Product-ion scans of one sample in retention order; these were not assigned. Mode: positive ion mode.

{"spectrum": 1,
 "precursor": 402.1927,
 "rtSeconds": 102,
 "mz": [84.0456, 84.0817, 86.0974, 110.0724, 112.0751, 120.0797, 129.1024, 148.0615, 157.0998, 165.0725, 183.1463, 215.1395, 216.1393, 221.1281, 222.1293, 223.0728, 235.0919, 251.1432, 265.1159, 269.1453, 306.0745, 317.1474],
 "RelativeIntensity": [84, 83, 76, 38, 37, 37, 48, 69, 49, 41, 37, 100, 60, 45, 39, 44, 36, 44, 40, 85, 49, 44]}

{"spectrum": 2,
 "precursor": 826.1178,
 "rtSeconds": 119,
 "mz": [146.0595, 188.0708, 189.0751, 205.0973, 622.0291, 623.0317],
 "RelativeIntensity": [3, 35, 3, 9, 100, 14]}

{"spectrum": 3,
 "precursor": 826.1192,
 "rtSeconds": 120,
 "mz": [188.0710, 189.0738, 205.0981, 622.0287, 623.0303],
 "RelativeIntensity": [36, 3, 11, 100, 14]}

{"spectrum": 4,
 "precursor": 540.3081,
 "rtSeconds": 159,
 "mz": [86.0964, 141.1021, 155.1192, 183.1119, 195.1125, 200.1393, 201.1426, 211.1450, 215.1395, 216.1423, 228.1342, 308.1969, 316.1878, 391.2341, 409.2432, 417.7403, 454.2360, 502.2563, 519.2925, 523.2865, 537.3016, 538.3032],
 "RelativeIntensity": [16, 6, 7, 8, 4, 66, 8, 5, 100, 12, 13, 10, 6, 5, 12, 4, 5, 7, 4, 5, 12, 4]}

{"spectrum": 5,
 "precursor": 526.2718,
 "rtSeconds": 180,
 "mz": [120.0809, 155.0813, 183.1503, 216.1223, 217.1312, 229.1549, 230.1608, 245.1283, 286.1717, 302.1494, 313.1613, 341.1548, 343.1667, 344.1675, 361.1746, 371.1583, 372.1658, 383.2326, 389.1687, 399.1989, 407.1775, 450.2091],
 "RelativeIntensity": [10, 9, 7, 9, 21, 100, 12, 16, 9, 11, 9, 13, 23, 10, 9, 23, 9, 10, 8, 15, 7, 9]}

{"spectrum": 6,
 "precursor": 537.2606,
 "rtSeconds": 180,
 "mz": [86.0975, 104.0535, 136.0740, 138.0548, 150.0935, 180.1001, 182.1172, 198.1130, 214.0963, 217.1331, 229.1545, 263.1393, 313.1522, 341.1791, 343.1740, 361.1796, 409.0399, 430.2455, 454.1991, 487.2375, 495.2422, 495.7355],
 "RelativeIntensity": [54, 37, 36, 39, 39, 38, 64, 53, 34, 46, 73, 50, 100, 41, 44, 39, 27, 34, 30, 27, 70, 27]}

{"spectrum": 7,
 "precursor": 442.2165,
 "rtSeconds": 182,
 "mz": [86.0961, 116.0693, 120.0824, 133.0620, 155.0811, 162.0919, 183.1486, 198.1143, 217.1270, 229.0921, 249.1605, 261.0804, 279.1764, 283.1418, 300.1319, 306.8343, 320.1449, 321.1809, 337.2163, 388.2021, 422.2276, 424.2037],
 "RelativeIntensity": [13, 36, 38, 10, 12, 100, 13, 19, 11, 11, 12, 11, 10, 10, 10, 9, 14, 15, 10, 10, 10, 9]}

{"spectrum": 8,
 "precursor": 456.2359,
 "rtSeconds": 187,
 "mz": [86.0974, 120.0797, 136.0763, 137.0790, 155.0802, 173.1311, 217.1382, 229.1159, 229.1488, 231.1547, 235.1431, 236.1443, 292.1148, 325.1666, 383.2237, 384.2261, 393.1858, 405.2184, 406.2102, 437.8505, 439.1920, 454.2241],
 "RelativeIntensity": [4, 14, 100, 15, 7, 4, 8, 4, 6, 3, 21, 3, 4, 4, 9, 5, 10, 8, 4, 4, 6, 3]}

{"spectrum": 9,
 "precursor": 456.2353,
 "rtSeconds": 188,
 "mz": [120.0830, 136.0758, 137.0770, 138.1820, 201.1270, 207.1491, 209.0896, 211.1397, 217.1349, 235.1436, 236.1471, 244.1295, 245.1290, 247.1323, 260.1741, 308.1630, 336.1754, 379.0569, 405.2084, 407.2294, 439.2025, 441.9662],
 "RelativeIntensity": [8, 100, 26, 4, 5, 8, 4, 4, 5, 30, 9, 4, 6, 4, 4, 4, 4, 4, 9, 4, 6, 4]}

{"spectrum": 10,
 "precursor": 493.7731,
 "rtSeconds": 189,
 "mz": [110.0693, 116.0693, 123.0584, 136.0762, 183.1523, 185.1663, 217.1264, 235.1422, 237.0332, 245.1252, 252.1360, 259.1160, 263.1417, 271.0670, 334.6653, 337.2265, 349.0850, 365.2180, 375.9044, 382.1602, 399.2057, 480.2757],
 "RelativeIntensity": [11, 100, 12, 25, 23, 14, 20, 14, 11, 28, 11, 10, 14, 13, 11, 35, 14, 38, 10, 12, 25, 12]}

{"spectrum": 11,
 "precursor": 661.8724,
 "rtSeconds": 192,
 "mz": [86.0943, 129.1026, 136.0769, 155.0828, 195.1153, 245.1138, 246.1139, 281.1333, 298.2120, 299.1797, 342.1795, 369.2476, 397.2445, 398.2427, 455.2701, 468.3168, 472.2480, 496.3106, 543.1586, 558.0217, 583.3256, 584.3163],
 "RelativeIntensity": [7, 5, 7, 9, 4, 100, 16, 5, 4, 6, 10, 5, 14, 8, 6, 4, 4, 23, 5, 5, 18, 7]}

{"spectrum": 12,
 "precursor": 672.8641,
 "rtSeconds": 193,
 "mz": [84.0451, 86.0981, 110.0733, 129.1058, 197.1308, 200.1010, 201.1225, 229.1240, 229.1576, 230.1109, 245.1138, 270.1395, 298.1756, 299.1773, 383.0576, 397.2428, 398.0648, 399.2214, 473.2745, 474.2755, 511.6912, 627.6699],
 "RelativeIntensity": [16, 18, 17, 23, 18, 13, 17, 16, 12, 16, 15, 12, 37, 12, 12, 16, 16, 16, 100, 26, 12, 12]}

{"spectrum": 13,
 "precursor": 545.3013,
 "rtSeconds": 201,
 "mz": [86.0959, 87.0535, 116.0677, 136.0750, 155.0809, 173.1258, 201.1232, 202.1271, 217.1365, 229.1545, 233.1275, 235.1436, 286.1755, 300.1935, 314.1483, 342.1831, 383.2290, 384.2347, 392.1527, 399.2044, 485.2250, 485.7230],
 "RelativeIntensity": [30, 18, 22, 66, 51, 72, 83, 36, 18, 100, 43, 22, 47, 23, 20, 16, 85, 20, 22, 20, 25, 16]}

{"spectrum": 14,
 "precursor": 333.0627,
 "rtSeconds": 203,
 "mz": [82.9798, 86.0971, 103.0520, 110.9702, 115.0831, 130.0686, 131.0029, 131.0654, 136.0247, 150.0570, 152.0433, 161.9991, 163.0826, 174.0629, 174.9887, 181.0972, 211.1444, 239.9332, 263.8716, 298.8925, 330.1156, 333.0655],
 "RelativeIntensity": [12, 18, 10, 10, 11, 39, 10, 23, 13, 11, 11, 11, 13, 14, 15, 12, 10, 10, 11, 13, 10, 100]}

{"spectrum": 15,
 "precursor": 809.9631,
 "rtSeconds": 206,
 "mz": [136.0752, 141.1069, 147.1151, 171.0783, 201.1249, 231.0949, 263.1385, 264.1402, 360.1927, 361.1949, 362.2006, 374.1290, 409.2531, 459.2539, 467.2770, 615.2654, 617.7988, 688.0832, 746.1447, 776.4523, 788.5674, 808.3528],
 "RelativeIntensity": [4, 4, 4, 5, 4, 4, 23, 4, 100, 31, 7, 4, 5, 5, 4, 4, 4, 4, 4, 4, 4, 4]}

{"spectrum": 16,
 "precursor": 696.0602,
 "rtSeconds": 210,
 "mz": [120.0797, 129.1075, 136.0750, 171.0754, 200.1403, 215.1412, 228.1323, 242.1502, 245.1136, 246.1176, 325.1892, 342.1804, 358.2140, 360.1915, 361.2014, 391.2306, 417.7380, 427.2716, 455.2630, 583.3265, 584.3268, 638.3533],
 "RelativeIntensity": [10, 7, 6, 9, 33, 10, 14, 6, 100, 7, 6, 12, 8, 6, 8, 6, 6, 8, 16, 49, 26, 7]}

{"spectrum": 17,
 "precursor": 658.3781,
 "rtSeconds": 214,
 "mz": [84.0455, 86.0978, 120.0808, 129.1032, 133.0981, 179.2067, 183.1469, 187.1079, 217.1316, 245.1142, 246.1184, 296.1971, 358.2153, 427.2686, 455.7039, 472.2936, 486.2851, 500.2684, 583.3154, 615.1899, 646.3002, 651.5756],
 "RelativeIntensity": [57, 26, 35, 31, 13, 12, 23, 23, 36, 100, 33, 13, 16, 20, 13, 15, 25, 15, 25, 14, 23, 17]}

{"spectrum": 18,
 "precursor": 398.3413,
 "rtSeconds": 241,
 "mz": [126.1288, 131.0059, 133.9672, 150.0999, 194.9466, 210.9581, 211.0945, 228.0180, 232.9695, 232.9954, 239.1294, 247.0162, 293.8722, 298.8335, 303.1323, 307.9569, 311.0167, 322.0739, 332.9356, 336.0233, 359.2435, 398.3467],
 "RelativeIntensity": [10, 8, 11, 9, 8, 10, 11, 11, 8, 8, 8, 8, 14, 10, 8, 10, 8, 8, 9, 10, 9, 100]}

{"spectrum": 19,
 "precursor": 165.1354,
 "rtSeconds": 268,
 "mz": [79.0539, 81.0566, 83.0751, 84.9601, 91.0558, 97.9931, 101.0321, 102.9712, 103.0514, 107.0588, 111.9845, 114.0384, 115.0447, 116.0032, 120.0797, 121.0790, 123.0468, 123.1113, 141.0271, 149.9161, 156.0321],
 "RelativeIntensity": [6, 6, 8, 100, 4, 8, 8, 13, 12, 7, 6, 17, 12, 6, 18, 6, 6, 5, 6, 7, 6]}

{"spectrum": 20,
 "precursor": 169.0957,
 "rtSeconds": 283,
 "mz": [84.9590, 88.9061, 88.9554, 102.9709, 119.0677, 125.0826],
 "RelativeIntensity": [100, 5, 13, 15, 5, 6]}

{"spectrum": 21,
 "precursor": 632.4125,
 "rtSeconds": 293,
 "mz": [245.1557, 337.2530, 355.2637, 356.2670, 357.2694, 373.2742, 374.2792, 410.2596, 428.2684, 429.2393, 431.2753, 447.2425, 448.2469, 465.2536, 466.2587, 483.2662],
 "RelativeIntensity": [4, 3, 100, 28, 3, 21, 5, 3, 2, 2, 9, 18, 6, 27, 8, 7]}

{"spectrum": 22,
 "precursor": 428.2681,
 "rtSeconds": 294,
 "mz": [119.0860, 147.1186, 159.1166, 161.1352, 199.1477, 213.1653, 227.1802, 245.1546, 247.1708, 261.1852, 319.2413, 337.2510, 355.2637, 356.2662, 357.2699, 373.2746, 411.2218],
 "RelativeIntensity": [2, 3, 3, 2, 3, 4, 3, 5, 3, 2, 2, 4, 100, 28, 4, 5, 6]}

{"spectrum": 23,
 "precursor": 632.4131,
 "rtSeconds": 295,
 "mz": [199.1466, 213.1621, 214.1711, 245.1485, 319.2383, 337.2534, 355.2631, 356.2659, 357.2676, 373.2739, 374.2774, 419.2614, 428.2643, 429.2265, 431.2746, 432.2739, 437.2792, 447.2413, 448.2455, 465.2540, 466.2570, 483.2584],
 "RelativeIntensity": [2, 3, 2, 3, 3, 4, 100, 29, 6, 22, 5, 3, 2, 3, 16, 3, 3, 15, 4, 33, 11, 5]}

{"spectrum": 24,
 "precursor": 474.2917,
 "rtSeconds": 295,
 "mz": [215.1761, 245.1529, 337.2526, 355.2632, 356.2674, 357.2673, 373.2761, 388.7211, 410.2508, 413.2598, 430.2587, 431.2767, 432.2815, 435.2534, 436.2469, 437.2328, 447.2408, 448.2437, 449.2821, 456.2477, 465.2551, 466.2499],
 "RelativeIntensity": [6, 7, 9, 99, 22, 4, 4, 4, 9, 4, 5, 100, 19, 6, 4, 4, 44, 4, 6, 5, 81, 15]}

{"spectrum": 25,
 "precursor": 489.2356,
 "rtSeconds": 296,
 "mz": [80.9472, 82.9445, 174.1348, 175.1124, 201.1643, 330.2802, 341.2405, 355.2683, 373.2813, 390.7394, 393.2102, 402.2142, 429.2354, 431.2751, 433.2373, 439.7314, 447.2416, 449.3143, 453.2619, 454.2720, 465.2536, 483.2549],
 "RelativeIntensity": [28, 9, 7, 7, 8, 8, 6, 12, 6, 9, 6, 8, 21, 26, 11, 7, 35, 8, 26, 7, 100, 14]}

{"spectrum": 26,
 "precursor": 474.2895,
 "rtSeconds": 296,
 "mz": [147.1166, 195.1409, 211.0659, 231.1700, 261.1895, 354.0057, 355.2027, 355.2638, 356.2697, 429.2410, 431.2762, 432.2798, 433.2829, 437.2368, 438.2491, 447.2424, 448.2522, 449.2818, 458.0406, 465.2589, 466.2487, 467.2546],
 "RelativeIntensity": [6, 5, 5, 5, 6, 6, 6, 83, 18, 7, 100, 32, 8, 8, 5, 56, 9, 6, 5, 53, 14, 6]}

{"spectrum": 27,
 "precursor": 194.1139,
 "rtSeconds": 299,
 "mz": [94.8990, 98.0604, 103.9470, 104.0079, 107.0486, 128.0006, 135.0447, 136.0508, 136.9563, 146.0262, 172.9533, 186.9643, 192.1138],
 "RelativeIntensity": [4, 4, 3, 6, 23, 4, 100, 6, 4, 5, 3, 5, 7]}

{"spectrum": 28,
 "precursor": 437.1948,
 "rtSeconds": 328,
 "mz": [98.0452, 98.0604, 109.1023, 140.0662, 158.9612, 159.9611, 200.9586, 204.8835, 221.1035, 232.9320, 263.0952, 275.9438, 278.9608, 296.9055, 305.1344, 309.9552, 358.9156, 363.8569, 378.0402, 405.1936, 431.0251, 437.1984],
 "RelativeIntensity": [10, 11, 14, 11, 10, 12, 9, 8, 13, 8, 8, 8, 8, 8, 8, 14, 8, 11, 10, 8, 8, 100]}

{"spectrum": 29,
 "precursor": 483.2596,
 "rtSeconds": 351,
 "mz": [161.1320, 176.1554, 184.0721, 221.1546, 224.9383, 236.1026, 276.9216, 302.9252, 357.2885, 396.1437, 400.0758, 406.1248, 416.8524, 417.1786, 417.2540, 420.2572, 422.9451, 431.2188, 437.2601, 438.2695, 455.2725, 480.1909],
 "RelativeIntensity": [8, 5, 5, 8, 10, 8, 7, 7, 7, 5, 9, 4, 10, 8, 6, 6, 8, 4, 100, 32, 5, 6]}

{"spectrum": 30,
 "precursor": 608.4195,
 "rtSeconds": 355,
 "mz": [135.1168, 195.1377, 215.1788, 261.1817, 275.2005, 321.2565, 339.2673, 357.2784, 358.2819, 359.2852, 394.2619, 403.2731, 412.2745, 412.7757, 413.2388, 431.2482, 432.2549, 449.2574, 450.2601, 467.2690, 468.2733, 608.4166],
 "RelativeIntensity": [2, 3, 3, 3, 2, 2, 4, 100, 27, 6, 2, 4, 4, 3, 2, 12, 4, 20, 7, 11, 3, 3]}

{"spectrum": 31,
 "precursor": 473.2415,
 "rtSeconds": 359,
 "mz": [80.9471, 107.0840, 225.1832, 262.9324, 263.1408, 284.6911, 343.1712, 395.2290, 395.2666, 413.2113, 413.2415, 415.2809, 416.2849, 431.2476, 432.2612, 433.2890, 434.2903, 435.0766, 437.2635, 438.2726, 449.2581, 467.2728],
 "RelativeIntensity": [56, 14, 12, 14, 11, 15, 15, 14, 13, 12, 20, 100, 22, 95, 11, 11, 14, 17, 29, 14, 58, 25]}

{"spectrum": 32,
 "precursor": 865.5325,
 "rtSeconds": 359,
 "mz": [80.9476, 168.9303, 231.9933, 248.1395, 357.2694, 415.2666, 437.1740, 437.2644, 438.2811, 439.2914, 467.2657, 473.2409, 474.2463, 475.2364, 476.2484, 505.2348, 618.9562, 663.6509, 772.6086, 823.2701, 823.5878, 829.4841],
 "RelativeIntensity": [18, 5, 4, 5, 7, 5, 6, 26, 5, 7, 6, 100, 17, 30, 10, 4, 6, 8, 5, 4, 5, 5]}

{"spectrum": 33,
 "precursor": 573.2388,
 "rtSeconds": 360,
 "mz": [173.1627, 180.9084, 215.1283, 215.1750, 266.9992, 321.2592, 348.8148, 413.1921, 416.2846, 431.2423, 437.2637, 438.2673, 440.2674, 449.2508, 450.2745, 467.2747, 468.1908, 474.9893, 505.2557, 506.2561, 527.2166, 571.3596],
 "RelativeIntensity": [11, 7, 7, 8, 8, 8, 7, 10, 11, 9, 100, 36, 8, 30, 18, 10, 12, 10, 17, 7, 8, 8]}

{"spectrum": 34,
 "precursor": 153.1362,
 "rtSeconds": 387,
 "mz": [96.0804, 111.0708, 111.0935, 124.0954, 124.1103, 125.1102, 153.1396],
 "RelativeIntensity": [11, 5, 7, 5, 5, 7, 100]}

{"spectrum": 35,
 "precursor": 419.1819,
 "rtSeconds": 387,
 "mz": [80.9489, 81.0687, 128.9522, 141.0894, 146.9799, 175.0355, 182.9513, 194.9619, 195.0936, 221.0608, 266.9056, 270.2499, 285.1071, 321.1430, 322.1450, 326.9066, 333.1777, 357.2030, 360.3112, 412.3071, 416.2908, 419.1846],
 "RelativeIntensity": [18, 8, 6, 8, 16, 8, 7, 7, 8, 10, 8, 6, 9, 21, 6, 8, 11, 7, 8, 9, 8, 100]}

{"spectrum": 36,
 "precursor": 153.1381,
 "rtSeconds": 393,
 "mz": [96.0805, 98.0849, 121.0766, 124.0987, 125.1106, 153.1404],
 "RelativeIntensity": [21, 8, 5, 6, 6, 100]}

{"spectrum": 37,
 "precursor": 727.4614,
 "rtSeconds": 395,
 "mz": [106.9654, 147.1146, 158.9654, 202.8979, 209.0845, 226.9548, 238.1279, 252.9206, 261.1364, 280.1968, 287.1441, 320.8690, 324.1289, 437.1940, 462.8879, 508.6919, 527.1921, 558.4366, 579.3759, 595.1949, 603.2192, 727.4598],
 "RelativeIntensity": [9, 9, 17, 7, 12, 8, 12, 8, 11, 10, 10, 13, 8, 8, 7, 7, 7, 11, 8, 8, 10, 100]}

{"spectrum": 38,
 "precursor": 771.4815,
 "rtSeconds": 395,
 "mz": [94.0735, 140.0691, 164.9230, 200.9536, 218.0829, 226.9504, 232.9207, 236.1007, 300.9262, 320.8594, 357.2821, 358.2824, 361.0876, 362.9294, 434.2414, 436.0068, 459.1679, 504.8538, 522.7466, 606.6589, 653.1628, 656.1541],
 "RelativeIntensity": [21, 15, 32, 26, 15, 100, 18, 14, 25, 14, 18, 18, 14, 17, 15, 17, 17, 13, 14, 15, 14, 17]}

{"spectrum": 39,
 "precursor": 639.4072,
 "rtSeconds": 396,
 "mz": [128.9504, 140.0714, 158.9640, 184.8867, 191.0264, 200.9545, 226.9471, 265.0072, 283.2631, 346.7988, 363.2146, 363.8523, 381.2664, 389.1692, 391.2633, 507.0783, 522.2936, 574.2629, 594.7491, 637.1160, 637.4233, 639.4098],
 "RelativeIntensity": [9, 7, 5, 6, 7, 15, 6, 6, 7, 5, 5, 7, 8, 6, 7, 5, 5, 7, 6, 7, 5, 100]}

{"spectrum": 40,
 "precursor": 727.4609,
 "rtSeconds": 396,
 "mz": [90.9733, 216.9281, 226.8779, 242.8455, 252.8723, 278.1061, 320.8710, 352.8468, 369.0799, 372.9612, 377.2462, 397.2672, 417.1602, 437.1655, 457.2165, 592.9985, 626.9704, 650.2527, 663.8742, 668.6179, 706.9861, 727.4620],
 "RelativeIntensity": [8, 8, 8, 7, 10, 7, 16, 7, 9, 7, 9, 9, 7, 8, 7, 7, 11, 7, 8, 9, 7, 100]}

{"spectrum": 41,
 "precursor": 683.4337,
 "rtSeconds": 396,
 "mz": [99.1161, 176.9737, 189.0801, 200.9476, 226.9534, 227.0461, 252.1076, 346.2004, 353.1850, 378.9226, 394.9039, 414.2148, 421.2689, 481.1989, 500.4364, 507.1349, 551.1896, 576.3665, 618.1370, 640.8970, 664.1686, 683.4319],
 "RelativeIntensity": [5, 4, 4, 7, 4, 5, 8, 4, 4, 6, 6, 8, 5, 5, 4, 4, 5, 5, 5, 5, 4, 100]}

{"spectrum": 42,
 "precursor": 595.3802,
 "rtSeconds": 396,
 "mz": [128.9477, 138.9433, 184.8858, 200.9474, 226.9540, 252.8759, 254.8672, 277.1456, 300.8825, 312.3212, 313.2758, 320.8615, 346.2404, 352.8283, 388.8401, 391.2282, 403.0137, 444.8302, 494.8103, 509.2434, 510.2700, 595.3814],
 "RelativeIntensity": [4, 4, 8, 5, 4, 14, 5, 6, 6, 4, 4, 8, 5, 4, 4, 5, 8, 4, 5, 5, 5, 100]}

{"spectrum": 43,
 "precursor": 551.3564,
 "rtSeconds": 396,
 "mz": [80.9483, 106.0473, 180.0750, 184.8870, 209.0574, 214.9856, 243.0616, 298.3561, 301.1077, 345.2364, 351.1594, 385.1015, 437.2630, 462.5109, 465.2482, 485.2630, 533.3786, 547.4933, 548.3792, 551.3567],
 "RelativeIntensity": [5, 6, 8, 4, 5, 8, 6, 10, 7, 16, 5, 3, 4, 8, 6, 4, 4, 5, 5, 100]}

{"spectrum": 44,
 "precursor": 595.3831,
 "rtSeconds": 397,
 "mz": [82.9491, 164.1015, 184.1221, 184.8913, 252.1235, 252.8725, 256.9580, 260.1225, 286.0546, 302.8659, 303.1490, 308.0981, 312.3003, 314.3329, 317.2029, 321.8667, 429.6805, 538.3044, 551.4166, 582.4397, 591.8890, 595.3822],
 "RelativeIntensity": [8, 6, 6, 15, 7, 17, 5, 5, 7, 6, 11, 5, 5, 5, 5, 7, 5, 7, 7, 9, 5, 100]}

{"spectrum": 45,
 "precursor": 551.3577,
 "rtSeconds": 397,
 "mz": [88.0769, 107.9666, 124.0864, 138.0495, 184.8999, 221.1524, 223.0605, 345.2321, 346.7868, 349.2403, 377.2444, 412.1030, 422.0403, 437.2666, 437.3146, 446.7163, 447.3051, 455.9978, 460.1254, 504.1125, 531.4895, 551.3528],
 "RelativeIntensity": [5, 4, 4, 5, 7, 5, 4, 7, 3, 4, 3, 4, 4, 4, 4, 3, 3, 4, 3, 4, 3, 100]}

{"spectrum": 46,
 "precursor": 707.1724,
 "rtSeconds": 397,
 "mz": [117.9989, 158.9559, 164.9257, 169.0478, 200.9580, 210.0467, 226.9558, 227.9349, 237.1119, 260.9994, 269.8667, 278.9243, 296.9755, 368.8918, 464.2142, 464.7072, 520.8438, 539.2265, 623.9940, 660.3618, 705.5059, 707.1733],
 "RelativeIntensity": [10, 7, 8, 10, 15, 9, 14, 9, 7, 9, 8, 8, 9, 10, 9, 7, 8, 10, 9, 8, 9, 100]}

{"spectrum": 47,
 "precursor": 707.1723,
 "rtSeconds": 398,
 "mz": [125.0215, 128.9509, 158.9660, 174.9358, 184.0770, 232.0570, 293.1712, 300.9083, 301.1764, 310.9201, 391.1654, 392.8592, 432.8622, 437.2066, 445.1846, 452.7244, 501.1844, 506.2583, 641.4893, 668.8123, 704.2494, 707.1709],
 "RelativeIntensity": [10, 10, 34, 8, 22, 12, 9, 11, 10, 9, 13, 9, 13, 16, 8, 10, 9, 17, 9, 9, 9, 100]}

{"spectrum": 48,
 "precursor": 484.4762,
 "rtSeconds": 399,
 "mz": [79.0547, 80.9511, 88.0777, 90.9759, 102.0932, 103.0974, 109.0985, 169.0524, 192.0993, 213.9323, 228.2350, 245.9284, 256.2607, 257.9259, 277.9194, 283.2665, 284.2628, 285.9178, 311.2852, 315.1832, 345.2390, 417.3092],
 "RelativeIntensity": [7, 10, 11, 18, 25, 11, 10, 10, 8, 7, 93, 9, 12, 12, 8, 100, 19, 8, 11, 7, 20, 8]}

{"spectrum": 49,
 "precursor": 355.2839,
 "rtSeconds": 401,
 "mz": [77.0033, 77.0370, 85.0124, 86.0971, 87.0270, 96.9948, 97.1026, 115.0634, 116.0553, 120.0544, 121.1016, 134.1056, 199.1536, 210.9923, 221.1532, 223.1009, 239.0715, 247.1580, 283.2818, 290.8820, 295.1298, 355.2792],
 "RelativeIntensity": [16, 9, 6, 9, 7, 8, 6, 8, 6, 12, 11, 7, 7, 9, 6, 8, 8, 6, 7, 7, 8, 100]}

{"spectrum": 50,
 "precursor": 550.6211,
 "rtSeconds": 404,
 "mz": [80.9477, 160.9696, 184.8798, 228.2165, 247.1013, 290.9399, 298.3564, 348.9477, 357.7723, 415.2833, 437.2549, 438.2680, 450.3604, 505.2624, 507.2972, 547.3001, 547.3941, 547.4922, 548.3701, 550.6257],
 "RelativeIntensity": [7, 8, 5, 8, 7, 8, 13, 7, 9, 6, 8, 4, 7, 6, 6, 7, 9, 6, 5, 100]}

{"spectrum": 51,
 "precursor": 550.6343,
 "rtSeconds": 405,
 "mz": [90.9738, 96.0814, 179.1034, 213.2018, 228.8697, 320.1888, 346.2717, 348.1008, 412.2442, 414.4326, 437.2627, 438.2673, 439.2292, 459.2086, 505.3780, 548.5272, 550.6328],
 "RelativeIntensity": [7, 11, 6, 6, 6, 5, 5, 6, 5, 3, 4, 6, 7, 7, 6, 4, 100]}

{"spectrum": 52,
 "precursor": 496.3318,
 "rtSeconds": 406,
 "mz": [90.9769, 99.0617, 107.9634, 132.9171, 133.0880, 138.0619, 158.9644, 164.9398, 184.8874, 226.9525, 241.1043, 254.0294, 273.1083, 294.8613, 294.9446, 327.0482, 358.1573, 379.1491, 437.1929, 481.2409, 493.2174, 496.3309],
 "RelativeIntensity": [52, 14, 11, 11, 14, 16, 100, 10, 10, 85, 13, 10, 12, 16, 10, 12, 12, 11, 11, 15, 11, 100]}

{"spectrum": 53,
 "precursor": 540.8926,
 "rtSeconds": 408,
 "mz": [132.1049, 158.9632, 165.0662, 177.0870, 184.8870, 197.0759, 200.9554, 226.8886, 256.2590, 257.2633, 269.9825, 273.0053, 283.2694, 284.2670, 311.2939, 313.2741, 313.2962, 336.9266, 470.8242, 477.3763, 497.3351, 538.6121],
 "RelativeIntensity": [5, 5, 7, 9, 10, 7, 100, 9, 9, 7, 6, 8, 12, 11, 18, 7, 9, 6, 7, 9, 7, 17]}

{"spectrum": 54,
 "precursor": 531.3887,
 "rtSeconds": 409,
 "mz": [163.0704, 184.8902, 189.0474, 199.0313, 200.9503, 224.2323, 224.8880, 283.2649, 284.2543, 302.8525, 329.2397, 348.2837, 350.8714, 352.8409, 368.1730, 419.2052, 456.2562, 499.5308, 515.3629, 515.3984, 529.2710, 531.3868],
 "RelativeIntensity": [6, 5, 5, 5, 11, 7, 7, 14, 5, 6, 5, 4, 6, 5, 4, 5, 4, 4, 6, 4, 7, 100]}

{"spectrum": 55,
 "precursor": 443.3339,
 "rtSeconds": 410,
 "mz": [82.9453, 128.9559, 139.0732, 147.0725, 149.0426, 151.0359, 158.9603, 164.9276, 216.9142, 240.9156, 242.8542, 262.1103, 274.0452, 296.3212, 302.8609, 354.3508, 360.0184, 377.2545, 383.3057, 383.3317, 397.4131, 443.3351],
 "RelativeIntensity": [8, 11, 5, 5, 12, 6, 6, 5, 6, 10, 4, 4, 6, 7, 7, 6, 5, 10, 5, 7, 5, 100]}

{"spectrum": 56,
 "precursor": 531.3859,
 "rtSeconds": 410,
 "mz": [91.9805, 158.9665, 171.0648, 191.0759, 200.9553, 202.9558, 256.2834, 266.8550, 283.2702, 301.8769, 341.3000, 344.8760, 345.2343, 437.2383, 443.2180, 461.3613, 471.3182, 473.3447, 515.3407, 516.2382, 529.2274, 531.3926],
 "RelativeIntensity": [7, 20, 11, 5, 13, 6, 10, 6, 10, 7, 8, 7, 5, 5, 7, 8, 5, 7, 6, 5, 6, 100]}

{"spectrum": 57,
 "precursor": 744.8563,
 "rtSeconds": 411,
 "mz": [158.9667, 162.9130, 200.9520, 226.9473, 264.9274, 268.8590, 322.1389, 326.9454, 336.8495, 336.9301, 340.2834, 352.9077, 446.9029, 455.9795, 468.7439, 469.7061, 472.8355, 545.7147, 610.3627, 617.4912, 674.9481, 726.9767],
 "RelativeIntensity": [10, 14, 100, 18, 9, 11, 14, 13, 14, 13, 10, 9, 13, 10, 8, 8, 9, 9, 8, 8, 11, 8]}

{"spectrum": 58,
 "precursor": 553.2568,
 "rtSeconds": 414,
 "mz": [80.9449, 137.0208, 139.0784, 158.9670, 180.1008, 186.9953, 209.0791, 216.9312, 221.8471, 229.0078, 243.9421, 298.3409, 300.8788, 314.2899, 337.1992, 373.1546, 419.1797, 534.5733, 550.4202, 550.6324, 551.6328, 553.2551],
 "RelativeIntensity": [7, 4, 4, 3, 5, 4, 4, 4, 3, 3, 3, 3, 3, 4, 3, 4, 11, 3, 3, 78, 57, 100]}

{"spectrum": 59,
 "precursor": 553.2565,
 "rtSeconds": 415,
 "mz": [90.9766, 95.0828, 148.0723, 156.9851, 173.0529, 184.8862, 215.0253, 258.9889, 277.1400, 285.1129, 296.3276, 311.2974, 351.2176, 353.3076, 398.1040, 419.1839, 420.1833, 437.2563, 550.6276, 551.3512, 551.6320, 553.2552],
 "RelativeIntensity": [2, 2, 2, 2, 2, 3, 2, 2, 2, 2, 2, 2, 2, 3, 3, 7, 3, 3, 30, 4, 24, 100]}

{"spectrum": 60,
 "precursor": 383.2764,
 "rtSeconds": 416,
 "mz": [128.9546, 184.0795, 184.8896, 191.0985, 244.9813, 294.1573, 383.2772],
 "RelativeIntensity": [7, 6, 7, 5, 6, 9, 100]}

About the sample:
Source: Lactobacillus gasseri
Acquired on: maXis
Strain: Lactobacillus gasseri EX336960VC07
Extract: methanol
Material: bacterial culture
Time: 72 h anaerobic incubation
Medium: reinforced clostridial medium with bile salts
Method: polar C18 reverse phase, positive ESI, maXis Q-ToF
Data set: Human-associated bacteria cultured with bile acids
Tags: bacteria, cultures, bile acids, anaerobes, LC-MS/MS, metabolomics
